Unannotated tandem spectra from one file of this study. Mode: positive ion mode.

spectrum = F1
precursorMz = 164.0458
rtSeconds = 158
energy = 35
Product m/z,I
164.0469,999
162.0913,501
147.0680,422
123.0815,89
118.0353,575
101.0263,105
100.0248,905
89.0607,154
84.9603,406
82.0151,188
59.0504,103
//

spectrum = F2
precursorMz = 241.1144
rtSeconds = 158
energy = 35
Product m/z,I
239.1107,111
221.1002,73
192.0921,69
191.0897,390
190.0828,173
180.0737,33
163.0949,34
59.0693,339
58.0660,999
//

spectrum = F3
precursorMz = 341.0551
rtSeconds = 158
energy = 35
Product m/z,I
341.0559,76
320.0379,386
319.0434,162
318.0404,999
317.9858,40
316.0242,199
302.0287,87
300.0295,171
286.0139,122
282.9892,58
271.9796,43
270.0016,164
269.0063,71
268.0028,531
267.0008,37
262.9807,124
261.9892,37
260.9820,434
256.0078,34
245.9580,60
237.0990,37
236.0916,247
228.0113,37
222.0793,32
219.0916,36
204.0654,113
191.0936,36
190.0891,112
190.0499,259
179.0339,102
175.0415,42
165.0546,144
151.0413,55
58.0660,273
56.0504,201
//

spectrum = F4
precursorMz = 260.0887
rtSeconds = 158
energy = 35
Product m/z,I
260.0894,999
90.9771,152
//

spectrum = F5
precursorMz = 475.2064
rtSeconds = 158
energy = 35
Product m/z,I
239.1108,80
238.1075,561
238.0856,32
220.1001,57
191.0917,41
190.0863,306
189.0786,133
58.0660,999
//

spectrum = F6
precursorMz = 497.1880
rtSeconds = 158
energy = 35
Product m/z,I
261.0923,151
260.0893,999
260.0636,47
260.0512,42
//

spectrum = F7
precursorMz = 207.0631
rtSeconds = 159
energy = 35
Product m/z,I
179.0703,131
177.0546,142
164.0467,52
143.9968,200
125.9864,137
102.9707,125
84.9603,999
//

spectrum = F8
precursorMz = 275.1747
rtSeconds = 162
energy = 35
Product m/z,I
275.1752,339
257.1683,34
85.0847,59
84.0814,999
//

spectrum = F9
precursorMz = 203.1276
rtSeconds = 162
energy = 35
Product m/z,I
190.1208,83
189.1149,999
176.1094,85
174.1304,71
174.0934,55
160.1134,42
133.0667,61
105.0704,619
104.0638,69
100.0762,250
72.0815,217
//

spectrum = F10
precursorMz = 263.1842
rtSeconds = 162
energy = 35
Product m/z,I
263.1869,607
218.1323,210
191.1395,180
190.1370,999
173.0738,624
148.0771,114
120.0824,234
105.0715,115
90.9783,588
//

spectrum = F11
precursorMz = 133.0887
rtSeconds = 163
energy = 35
Product m/z,I
133.0903,65
117.0716,999
115.0559,114
91.0557,64
56.0509,102
//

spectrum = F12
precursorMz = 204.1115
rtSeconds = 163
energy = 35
Product m/z,I
204.1117,265
190.1181,164
189.1147,999
176.1096,50
174.1291,66
174.0933,45
106.0748,87
105.0703,651
100.0762,249
72.0816,220
//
